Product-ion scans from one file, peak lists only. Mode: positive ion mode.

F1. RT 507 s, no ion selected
over 50% | 282.00, 256.90, 194.00
15 to 50% | 419.10, 410.10, 408.50, 344.10, 340.10, 337.17, 337.03, 334.40, 308.80, 307.40, 292.20, 281.07, 280.70, 277.50, 274.20, 273.80, 266.20, 264.10, 263.50, 260.50, 243.70, 231.27, 214.30, 213.30, 213.00, 211.00, 208.40, 208.10, 204.20, 202.30, 202.00, 190.00, 185.20

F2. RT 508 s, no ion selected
over 50% | 337.60, 318.00, 309.80, 302.50, 273.20, 255.20, 248.30, 208.00
15 to 50% | 365.80, 359.90, 359.10, 355.30, 337.27, 321.60, 315.50, 310.80, 280.20, 265.70, 253.70, 237.80, 228.30, 228.10, 223.10, 213.20, 211.20, 210.95, 208.30, 204.20, 199.80, 195.80, 194.40, 192.00, 191.20, 188.60, 187.40, 187.20

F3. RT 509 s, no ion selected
over 50% | 336.90, 335.90, 314.50, 280.40, 277.10, 246.70, 239.20, 226.30, 211.40, 207.96, 202.10
15 to 50% | 342.40, 335.30, 318.90, 304.23, 294.87, 294.40, 288.20, 284.20, 274.07, 266.40, 260.30, 257.40, 255.30, 250.60, 243.10, 231.20, 217.80, 216.50, 212.70, 210.20, 208.28, 197.10, 194.27, 192.50, 185.40

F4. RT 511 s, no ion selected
over 50% | 338.30, 337.51, 337.38, 329.00, 326.50, 275.80, 273.80, 228.60, 188.30
15 to 50% | 405.80, 384.20, 373.10, 362.80, 327.30, 309.00, 306.00, 300.90, 300.40, 294.90, 281.00, 272.20, 259.23, 257.00, 256.80, 256.10, 251.97, 247.40, 243.35, 239.20, 231.20, 209.40, 207.75, 201.70, 199.80, 189.20, 186.77

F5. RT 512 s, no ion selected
over 50% | 338.20, 337.20, 309.10, 296.00, 276.90, 231.30, 230.40, 193.97
15 to 50% | 399.30, 386.40, 382.80, 366.20, 334.20, 333.20, 281.20, 280.20, 259.40, 256.10, 255.80, 255.30, 248.10, 247.00, 244.40, 241.20, 230.80, 225.17, 222.20, 213.20, 210.83, 208.50, 208.20, 201.00, 197.00, 192.00, 189.40, 187.30

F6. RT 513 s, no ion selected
over 50% | 429.50, 410.30, 337.30, 330.40, 313.40, 301.70, 280.60, 272.70, 256.10, 255.70, 253.60, 214.30
15 to 50% | 328.60, 323.80, 316.40, 291.90, 287.30, 284.40, 280.40, 280.20, 278.40, 277.00, 272.20, 255.30, 253.20, 248.50, 241.20, 231.00, 230.30, 227.20, 213.50, 204.30, 203.20, 201.80, 197.40, 194.20

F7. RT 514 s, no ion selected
over 50% | 329.10, 275.40, 271.80, 257.00, 256.20, 253.50, 231.10, 228.50, 213.16, 212.90, 208.20, 198.40
15 to 50% | 423.30, 337.35, 335.00, 316.00, 306.00, 288.50, 280.80, 280.10, 279.90, 279.70, 277.07, 273.30, 257.97, 248.70, 248.20, 242.30, 240.20, 234.20, 211.03, 210.10, 205.80, 199.30, 194.40, 187.40

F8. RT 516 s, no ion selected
over 50% | 338.00, 308.90, 295.10, 258.20, 241.40, 212.80, 208.00, 206.90, 194.50
15 to 50% | 364.40, 358.90, 353.10, 342.00, 337.03, 334.90, 329.10, 328.30, 316.70, 308.50, 277.30, 271.90, 258.50, 256.20, 255.87, 255.20, 253.20, 230.80, 230.20, 228.55, 223.10, 216.00, 215.20, 214.20, 199.00, 188.30, 187.20

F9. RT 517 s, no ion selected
over 50% | 280.70, 276.90, 204.13
15 to 50% | 380.80, 348.40, 322.90, 313.30, 313.00, 305.20, 293.70, 277.22, 272.25, 261.30, 258.20, 257.00, 256.20, 255.80, 252.80, 252.50, 251.00, 249.50, 233.10, 231.90, 231.50, 231.15, 230.90, 229.30, 228.07, 214.80, 210.90, 208.40, 208.00, 207.80, 202.50, 192.60, 189.40

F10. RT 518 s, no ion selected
over 50% | 367.20, 256.50, 208.20, 200.00
15 to 50% | 390.40, 376.30, 338.40, 333.80, 328.85, 318.20, 317.50, 310.20, 295.80, 291.30, 289.30, 281.00, 273.80, 264.30, 258.10, 256.70, 256.30, 253.20, 236.20, 231.30, 230.40, 213.00, 211.40, 207.70, 204.20, 202.30, 199.10, 196.00, 194.10, 190.00, 188.90, 187.10

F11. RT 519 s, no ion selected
over 50% | 312.86, 302.60, 294.94, 290.00, 277.20, 256.30, 230.90, 214.20
15 to 50% | 419.37, 416.60, 396.80, 322.30, 294.40, 292.50, 288.80, 276.40, 276.20, 273.30, 271.97, 260.20, 258.40, 257.80, 248.23, 227.50, 213.07, 212.80, 212.20, 211.20, 208.20, 207.90, 199.90, 198.20, 197.50, 196.30, 195.20, 191.30

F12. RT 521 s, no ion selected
over 50% | 373.60, 371.10, 337.40, 337.10, 312.90, 228.30, 225.20, 202.00
15 to 50% | 428.30, 405.60, 365.90, 337.80, 335.10, 310.50, 300.80, 292.70, 289.00, 283.90, 280.20, 268.00, 246.03, 243.10, 230.40, 225.50, 215.40, 213.20, 213.00, 210.97, 208.10, 205.30, 204.40, 203.00, 202.35, 195.20, 190.90, 188.30

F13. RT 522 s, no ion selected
over 50% | 337.20, 310.20, 262.20, 255.80, 245.80, 212.90, 209.20
15 to 50% | 372.00, 371.70, 371.10, 370.40, 370.10, 360.40, 330.10, 302.30, 292.10, 266.30, 257.10, 256.50, 253.30, 248.80, 235.30, 228.20, 225.10, 219.10, 210.30, 208.35, 208.05, 202.60, 201.40, 201.00, 195.90, 189.00, 187.90, 186.60, 185.00

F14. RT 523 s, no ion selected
over 50% | 372.23, 211.00, 197.40
15 to 50% | 417.60, 383.40, 377.40, 340.20, 302.30, 299.30, 296.90, 292.07, 277.00, 276.00, 260.10, 259.20, 257.90, 256.07, 253.30, 252.10, 251.10, 244.00, 241.30, 234.60, 233.20, 232.00, 231.10, 228.50, 225.20, 224.80, 220.00, 210.80, 208.70, 208.20, 207.60, 202.10, 200.90

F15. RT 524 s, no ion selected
over 50% | 419.30, 415.10, 373.40, 355.40, 355.00, 336.95, 336.20, 334.90, 326.10, 319.37, 310.40, 301.20, 283.70, 283.50, 279.50, 278.50, 277.20, 276.90, 272.50, 264.50, 252.20, 250.40, 229.00, 228.20, 228.00, 218.50, 213.90, 213.10, 208.12, 204.40, 203.10, 198.80, 186.50
15 to 50% | 202.10, 197.10, 188.90

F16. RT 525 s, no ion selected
over 50% | 337.60, 330.70, 313.30, 307.70, 276.90, 261.10, 254.30, 254.00, 235.50, 211.43, 208.20, 207.89
15 to 50% | 371.80, 340.10, 328.10, 308.90, 289.10, 272.20, 271.70, 257.97, 257.10, 248.00, 231.90, 229.90, 228.10, 227.30, 226.00, 215.00, 210.85, 208.50, 198.60, 197.40, 194.20, 190.30, 188.20, 186.80

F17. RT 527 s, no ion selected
over 50% | 425.20, 337.20, 298.30, 291.50, 274.20, 256.10, 248.00, 211.11, 204.20
15 to 50% | 369.30, 360.30, 341.80, 329.20, 318.97, 287.60, 278.90, 272.80, 255.70, 253.30, 243.10, 239.50, 239.10, 238.00, 233.30, 226.20, 220.10, 216.80, 215.30, 214.90, 211.37, 208.18, 207.90, 203.90, 203.10, 202.40, 185.00

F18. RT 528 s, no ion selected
over 50% | 350.80, 337.00, 288.50, 277.20, 262.00, 213.10, 204.40
15 to 50% | 419.10, 364.70, 324.30, 319.50, 319.20, 308.20, 306.30, 302.60, 281.90, 281.40, 280.20, 273.90, 269.50, 263.40, 263.20, 258.40, 255.60, 241.40, 228.70, 228.15, 212.00, 210.90, 210.40, 208.35, 205.20, 203.90, 199.90, 194.10, 185.50

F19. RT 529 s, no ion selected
over 50% | 420.40, 373.70, 334.80, 312.90, 290.23, 281.30, 271.70, 269.20, 263.00, 258.30, 254.90, 252.40, 247.90, 247.30, 245.70, 236.70, 231.00, 230.20, 227.80, 227.50, 214.40, 213.50, 209.20, 207.70, 205.33, 195.00, 193.00, 190.20
15 to 50% | 216.90, 211.10, 208.40, 208.10, 204.80, 202.15, 188.40, 185.10

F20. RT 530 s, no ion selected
over 50% | 229.20, 202.10
15 to 50% | 419.10, 411.40, 371.60, 361.30, 354.00, 349.50, 344.50, 343.90, 343.50, 338.60, 336.10, 320.10, 309.20, 300.40, 293.25, 278.00, 276.80, 266.30, 255.00, 252.30, 229.80, 228.60, 228.30, 213.20, 212.80, 210.80, 210.40, 208.50, 207.95, 200.00, 199.50, 195.10, 194.90, 189.10

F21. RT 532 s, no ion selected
over 50% | 385.60, 296.60, 288.20, 212.90, 211.10, 205.00
15 to 50% | 429.20, 419.30, 392.00, 335.30, 313.20, 309.70, 309.10, 307.20, 299.20, 296.00, 291.87, 281.30, 275.50, 264.80, 259.90, 257.20, 256.30, 255.80, 251.40, 244.80, 241.20, 231.50, 228.40, 208.50, 208.13, 207.70, 207.20, 204.80, 204.50, 201.80

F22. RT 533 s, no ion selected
over 50% | 272.00, 208.20
15 to 50% | 402.60, 382.40, 356.00, 338.00, 308.80, 304.40, 280.20, 267.50, 261.30, 257.20, 250.10, 244.50, 239.50, 231.30, 228.30, 214.00, 213.23, 212.10, 211.10, 208.00, 204.20, 203.80, 200.50, 199.90, 188.00, 187.60, 187.20
4 to 15% | 232.00, 230.90, 209.10, 202.30, 200.90, 194.40, 189.40

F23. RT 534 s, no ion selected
over 50% | 377.30, 360.40, 347.70, 315.50, 305.20, 289.80, 284.10, 281.00, 274.53, 274.20, 272.10, 271.77, 269.30, 263.40, 262.00, 257.73, 252.00, 243.20, 241.10, 239.10, 229.10, 228.23, 225.10, 215.30, 214.10, 212.97, 212.83, 210.20, 208.34, 207.60, 203.97, 203.20, 199.60, 199.20, 193.90
15 to 50% | 198.00

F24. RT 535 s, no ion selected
over 50% | 279.70, 211.10, 208.00
15 to 50% | 420.60, 395.70, 360.10, 359.90, 335.40, 318.10, 309.00, 306.60, 306.20, 276.40, 268.00, 261.10, 257.83, 255.65, 253.40, 252.30, 251.30, 241.30, 234.20, 230.90, 228.10, 226.20, 219.50, 214.30, 210.80, 209.90, 204.30, 203.00, 198.00, 193.90, 190.10, 186.90, 186.40

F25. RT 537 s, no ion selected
over 50% | 329.00, 291.90, 258.00, 256.30, 202.40
15 to 50% | 400.90, 328.40, 326.00, 323.40, 309.20, 307.10, 302.20, 291.10, 288.20, 280.20, 280.00, 271.40, 248.40, 247.10, 246.90, 243.30, 243.00, 241.20, 241.00, 240.30, 226.90, 213.40, 212.40, 211.40, 208.10, 207.90, 203.50, 201.40, 200.40, 197.20, 188.90

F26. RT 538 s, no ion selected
over 50% | 418.20, 378.20, 354.50, 340.05, 339.30, 338.30, 336.40, 335.50, 292.13, 291.60, 281.10, 280.20, 262.20, 261.30, 257.90, 249.10, 238.90, 233.60, 230.10, 228.50, 211.50, 208.70, 208.20, 205.20, 197.93
15 to 50% | 223.40, 214.10, 207.40, 203.20, 202.10, 201.70, 200.30, 199.90, 199.30, 193.90, 193.40

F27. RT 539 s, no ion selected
over 50% | 360.30, 339.60, 265.90, 211.20, 208.30, 204.10
15 to 50% | 427.70, 419.60, 364.50, 349.20, 316.50, 298.20, 297.00, 280.40, 276.10, 271.80, 263.40, 253.30, 251.80, 251.40, 250.05, 248.90, 246.90, 219.40, 213.20, 212.30, 211.50, 208.00, 207.80, 202.10, 200.30, 198.00, 197.40, 197.00, 192.90, 186.03

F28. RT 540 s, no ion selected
over 50% | 313.00, 308.40, 287.60, 265.50, 209.20, 208.04
15 to 50% | 346.15, 340.40, 338.80, 335.30, 322.10, 320.40, 309.30, 308.90, 305.70, 298.40, 298.20, 289.20, 281.30, 278.00, 272.00, 268.40, 255.05, 254.20, 253.60, 252.10, 249.80, 246.40, 236.40, 233.30, 232.95, 226.90, 219.90, 219.20, 196.30, 193.00

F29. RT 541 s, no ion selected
over 50% | 351.50, 340.80, 339.70, 338.20, 294.40, 288.40, 281.20, 262.20, 256.10, 253.40, 253.20, 251.90, 215.20, 213.97, 212.00, 209.80, 208.35, 207.90, 205.00, 195.90, 193.10, 188.20, 187.30
15 to 50% | 317.30, 310.10, 302.30, 298.40, 294.00, 285.40, 245.30, 231.00, 230.80, 229.00, 227.85, 202.00, 186.40

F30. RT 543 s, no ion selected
over 50% | 397.20, 342.00, 250.20
15 to 50% | 424.50, 423.90, 419.50, 411.40, 381.30, 346.70, 337.50, 337.30, 313.30, 308.90, 307.40, 306.30, 303.30, 291.90, 280.30, 268.70, 264.30, 260.10, 251.90, 248.20, 242.00, 239.20, 229.90, 226.20, 220.40, 213.30, 211.00, 210.00, 208.80, 208.27, 208.00, 207.10, 186.10

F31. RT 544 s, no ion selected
over 50% | 284.10, 210.86, 202.30
15 to 50% | 413.50, 397.60, 370.10, 344.20, 341.30, 341.10, 313.40, 310.40, 308.70, 305.60, 291.00, 280.80, 264.55, 261.20, 257.40, 231.40, 230.40, 213.80, 213.10, 208.50, 187.00
4 to 15% | 258.00, 255.00, 253.10, 249.30, 248.50, 247.20, 225.40, 215.00, 208.70, 200.90, 195.60, 191.30

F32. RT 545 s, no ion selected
over 50% | 420.20, 413.20, 403.00, 356.40, 323.10, 310.20, 307.40, 292.30, 282.10, 272.30, 269.50, 261.20, 252.10, 247.90, 231.00, 214.10, 210.85, 194.10, 188.00
15 to 50% | 276.20, 265.10, 256.20, 255.90, 255.00, 253.00, 244.40, 236.00, 234.40, 225.00, 218.10, 217.30, 207.95, 203.40, 202.20, 196.20, 190.10

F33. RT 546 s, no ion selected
over 50% | 211.40
15 to 50% | 358.10, 350.80, 341.00, 339.50, 332.40, 331.40, 322.47, 315.50, 307.10, 300.90, 300.50, 283.20, 269.40, 265.80, 252.40, 248.40, 239.50, 228.33, 210.93, 206.80, 203.50, 195.90, 187.90
4 to 15% | 328.70, 309.00, 272.30, 271.50, 260.10, 249.10, 244.00, 243.20, 221.40, 214.00, 213.60, 196.30

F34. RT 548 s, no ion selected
over 50% | 419.40, 399.60, 360.40, 340.30, 325.50, 277.30, 256.00, 248.20, 227.10, 218.00, 214.10, 213.15, 202.30, 197.20, 188.20
15 to 50% | 358.10, 348.90, 344.20, 300.30, 296.60, 283.10, 281.70, 271.40, 265.90, 265.40, 253.20, 239.40, 228.50, 209.00, 207.70, 202.00, 196.90, 196.30, 188.60, 186.90, 185.10

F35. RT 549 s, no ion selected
over 50% | 367.70, 280.60, 248.00, 228.00, 213.14, 202.50
15 to 50% | 417.40, 414.10, 356.00, 333.70, 317.90, 302.30, 299.00, 292.70, 292.20, 271.00, 258.80, 257.00, 241.30, 239.00, 238.00, 232.20, 230.40, 228.50, 225.40, 221.60, 216.40, 212.80, 211.00, 210.70, 208.00, 205.00, 202.90, 200.50, 189.00, 187.10

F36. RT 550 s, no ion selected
over 50% | 323.20, 257.30, 228.50, 208.50, 208.30, 195.00
15 to 50% | 424.00, 416.30, 399.60, 399.00, 394.80, 340.70, 310.50, 307.70, 266.20, 265.20, 263.00, 259.60, 255.70, 254.00, 253.20, 245.30, 239.40, 227.10, 224.00, 216.10, 213.90, 212.97, 211.30, 211.10, 208.00, 202.50, 198.20, 194.80, 194.13, 189.00

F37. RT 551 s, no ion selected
over 50% | 340.20, 330.10, 304.00, 243.10, 213.10, 202.30
15 to 50% | 387.67, 360.50, 340.90, 330.90, 313.20, 310.10, 305.40, 286.00, 281.50, 280.90, 276.80, 275.70, 273.10, 257.90, 252.10, 251.80, 248.10, 239.30, 227.30, 221.40, 213.30, 212.90, 208.80, 208.50, 202.60, 194.10, 191.80, 187.60, 186.50, 186.10

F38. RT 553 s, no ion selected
over 50% | 394.40, 391.00, 360.40, 313.00, 302.10, 226.80
15 to 50% | 428.10, 420.70, 357.20, 336.10, 288.30, 249.10, 247.10, 246.20, 244.30, 241.30, 238.30, 231.30, 230.30, 229.00, 228.40, 228.10, 213.90, 212.40, 211.10, 210.90, 210.00, 209.30, 208.10, 203.30, 202.50, 202.15, 200.20, 194.40, 192.90, 187.90

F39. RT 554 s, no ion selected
over 50% | 323.40, 311.60, 272.50, 247.70, 231.40, 209.70, 208.04
15 to 50% | 419.50, 350.30, 322.40, 301.30, 285.20, 283.13, 276.60, 274.00, 273.80, 271.10, 265.50, 261.30, 258.80, 252.50, 251.10, 248.10, 247.10, 246.30, 232.30, 217.20, 215.20, 214.40, 211.70, 211.30, 207.10, 206.60, 190.90, 189.90, 186.40

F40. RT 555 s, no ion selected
over 50% | 374.70, 340.10, 338.40, 284.10, 228.15, 208.10, 186.90
15 to 50% | 399.60, 294.30, 278.30, 275.00, 274.30, 264.20, 260.20, 243.30, 243.10, 231.03, 230.40, 230.10, 228.90, 228.70, 227.20, 225.00, 216.10, 215.10, 213.23, 213.00, 211.20, 210.97, 210.30, 204.20, 200.50, 197.00, 191.40, 191.00, 187.20

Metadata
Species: Homo sapiens
Instrument: ABI Sciex 5500 QTrap
Sample: dose: 5 uM; method: HILIC, ZIC-HILIC, triple-quadrupole precursor ion scan m/z 85; strain: BT-474; material: breast cancer cells; time: 24 h; medium: RPMI-1640 with 10% dialyzed FBS
Study: Relative concentrations of acylcarnitines in BT-474 cells treated with FASN inhibitors TVB-2640 and TVB-3166
Accession: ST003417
